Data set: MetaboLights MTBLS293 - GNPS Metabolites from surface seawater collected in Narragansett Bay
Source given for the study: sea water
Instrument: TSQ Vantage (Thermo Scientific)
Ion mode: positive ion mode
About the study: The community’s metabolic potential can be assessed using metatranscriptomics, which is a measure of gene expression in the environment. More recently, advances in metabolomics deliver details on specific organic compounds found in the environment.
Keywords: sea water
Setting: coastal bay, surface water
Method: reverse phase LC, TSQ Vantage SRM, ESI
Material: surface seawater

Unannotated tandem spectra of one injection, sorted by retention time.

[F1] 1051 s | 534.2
Large (>15%): 471.0, 207.0, 265.1 | Small (<15%): 413.1

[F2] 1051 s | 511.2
Large (>15%): 265.1, 148.9, 287.0, 207.0, 453.3

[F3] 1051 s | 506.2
Large (>15%): 470.9, 488.4, 489.0 | Small (<15%): 469.3, 388.2, 334.2, 506.5, 373.0

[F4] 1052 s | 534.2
Large (>15%): 471.8, 266.2, 207.1, 472.3, 470.9, 499.1, 517.2 | Small (<15%): 435.1, 265.1, 413.5, 363.1, 503.2, 414.2, 518.4

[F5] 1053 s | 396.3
Large (>15%): 344.3, 379.2, 326.4, 325.3, 343.7, 362.0, 223.1, 308.0, 337.1, 197.1, 323.1, 264.2 | Small (<15%): 248.1, 360.7, 202.9, 291.3, 163.2, 321.4, 223.8, 261.2, 339.1, 381.2, 246.4, 296.3, 216.5, 245.1, 355.1, 329.4

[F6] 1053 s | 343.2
Large (>15%): 326.1, 308.1, 325.1 | Small (<15%): 299.0, 290.0, 280.3, 230.2, 280.9, 256.1, 229.1, 262.1, 183.0, 212.0, 232.2, 198.1, 238.3, 213.2, 273.2, 244.4, 272.1, 169.1, 255.2, 285.2, 142.1, 274.2, 219.2

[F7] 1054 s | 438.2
Large (>15%): 392.2, 358.0, 420.2, 375.1, 402.0, 322.9, 209.3, 281.0, 260.1, 393.0, 401.2, 396.9, 333.2, 277.1, 291.2, 390.9, 423.1, 309.1 | Small (<15%): 406.2, 378.3, 381.0, 204.2, 228.1, 331.1, 244.4, 324.1, 340.3, 243.3

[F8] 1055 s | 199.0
Large (>15%): 199.1, 82.9, 158.0, 96.9, 121.0, 94.9, 181.1, 107.0, 68.9, 111.0, 100.0, 80.9, 93.0, 66.9, 71.9, 78.9, 114.0, 86.0, 125.1, 128.1 | Small (<15%): 163.1, 109.1, 180.2, 156.0, 98.0, 139.0, 71.0, 171.1

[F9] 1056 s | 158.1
Large (>15%): 158.1, 102.0 | Small (<15%): 116.9, 106.9, 116.1

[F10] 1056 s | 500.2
Large (>15%): 481.5, 482.5, 459.2, 255.1, 500.3, 375.9, 464.5, 199.3, 454.0, 431.8, 400.2 | Small (<15%): 361.0, 383.1, 203.2, 205.9, 340.1, 414.6, 167.9

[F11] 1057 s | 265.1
Large (>15%): 247.0, 206.9, 149.0, 99.9, 233.1, 229.1 | Small (<15%): 183.2, 205.1, 223.1, 244.8, 191.3, 237.4, 159.1, 236.1, 219.1, 185.4, 215.1, 265.2, 235.4, 173.0, 171.2, 250.0

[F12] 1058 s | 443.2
Large (>15%): 345.1, 424.2, 425.0, 397.3, 287.1, 401.6, 398.2, 285.2, 361.0, 338.9, 426.0, 434.4, 363.3, 362.8, 336.0, 414.2, 423.6, 326.2, 407.3, 245.3, 288.3 | Small (<15%): 354.4, 269.8, 163.0, 356.5, 405.1, 329.4, 231.2

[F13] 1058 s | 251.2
Large (>15%): 233.1, 215.1 | Small (<15%): 251.2, 197.3, 223.1, 171.0, 159.1, 207.2, 177.1, 173.1, 165.1, 208.7

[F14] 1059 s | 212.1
Large (>15%): 191.4, 200.3, 212.1 | Small (<15%): 195.1

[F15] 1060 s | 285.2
Large (>15%): 267.1 | Small (<15%): 225.1, 285.2, 198.3, 243.0

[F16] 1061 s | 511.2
Large (>15%): 266.1, 206.9, 265.2, 208.1, 493.9, 148.9, 475.2, 428.3, 454.0, 349.8, 305.1, 493.4, 502.9, 470.8, 469.7, 247.1, 454.5, 475.9, 459.2, 496.1, 287.1 | Small (<15%): 477.4, 452.4, 248.3, 463.2, 325.0, 425.2, 430.0

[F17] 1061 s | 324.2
Large (>15%): 269.2, 307.1 | Small (<15%): 268.1, 263.3

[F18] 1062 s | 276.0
Large (>15%): 234.9, 215.2, 216.2, 258.8, 276.3 | Small (<15%): 258.1, 171.2, 257.3, 229.0, 230.3, 249.1, 159.0, 144.8, 194.1, 252.0, 213.0, 130.6

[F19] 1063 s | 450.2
Large (>15%): 419.7, 378.9, 237.2, 432.5, 414.2, 438.8, 177.2, 335.1, 405.1, 351.8, 302.8, 264.8, 141.2, 281.1, 254.0, 400.5, 183.0, 330.3, 312.8, 381.1, 413.0, 299.3, 309.2 | Small (<15%): 348.0, 369.3, 185.8, 303.5, 415.0

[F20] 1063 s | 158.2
Large (>15%): 158.0, 102.0, 102.9 | Small (<15%): 116.0, 117.0, 96.9, 56.9

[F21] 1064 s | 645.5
Large (>15%): 627.2, 609.1, 599.0 | Small (<15%): 605.0, 587.5, 441.2, 602.2, 577.3, 607.0

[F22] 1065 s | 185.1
Large (>15%): 110.9, 167.0, 143.9 | Small (<15%): 128.9

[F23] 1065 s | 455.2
Large (>15%): 357.2, 419.1, 437.1, 391.3, 242.2, 209.3, 259.1, 425.8, 299.2, 409.2, 412.3, 332.9, 324.3 | Small (<15%): 413.3, 373.0, 436.2, 397.7, 224.2, 133.0, 283.2, 213.0, 313.3, 280.9, 408.5, 317.0, 377.8, 330.2, 327.4

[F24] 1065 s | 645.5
Large (>15%): 628.3, 629.2, 610.1, 442.2, 276.8 | Small (<15%): 556.2, 535.3, 305.3, 430.3, 611.3, 451.0, 293.4, 419.1, 627.8, 479.1

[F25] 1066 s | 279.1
Large (>15%): 200.9, 202.0, 279.0

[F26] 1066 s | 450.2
Large (>15%): 405.4, 433.1, 369.0, 415.4, 389.2, 378.2, 337.1, 279.1, 339.4, 153.0, 245.3, 373.2, 167.2, 404.4, 164.1, 310.0 | Small (<15%): 333.3, 394.2, 183.1, 393.2, 320.0, 291.1, 281.0, 298.2, 363.6, 253.8, 409.4, 263.0

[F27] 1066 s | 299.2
Large (>15%): 281.1, 263.1, 239.2, 185.1 | Small (<15%): 299.1, 258.1, 171.2, 225.1, 253.2, 199.1, 243.2, 213.0, 229.0, 257.1, 197.2, 211.1, 201.2, 169.1, 235.1, 231.1, 195.2, 131.0, 135.1, 221.0, 227.1, 187.1, 128.9, 219.1

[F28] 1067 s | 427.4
Large (>15%): 269.1, 287.0, 413.0, 409.2, 391.1, 129.0, 251.2, 367.4 | Small (<15%): 263.3, 385.5, 325.4, 236.1, 364.4, 381.2, 346.3, 141.0, 365.2, 316.0, 352.9, 238.1, 310.3

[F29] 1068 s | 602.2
Large (>15%): 585.2, 451.0, 279.3 | Small (<15%): 572.5, 557.0, 575.3, 583.5, 549.7, 432.4, 565.3, 527.3, 584.1, 335.2, 404.1, 323.2, 578.9

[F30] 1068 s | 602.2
Large (>15%): 585.1, 586.1, 325.1, 558.0, 452.9 | Small (<15%): 584.2, 277.0, 219.1, 567.0, 521.3, 330.1, 411.1, 527.1, 279.2, 583.0, 295.2, 494.0
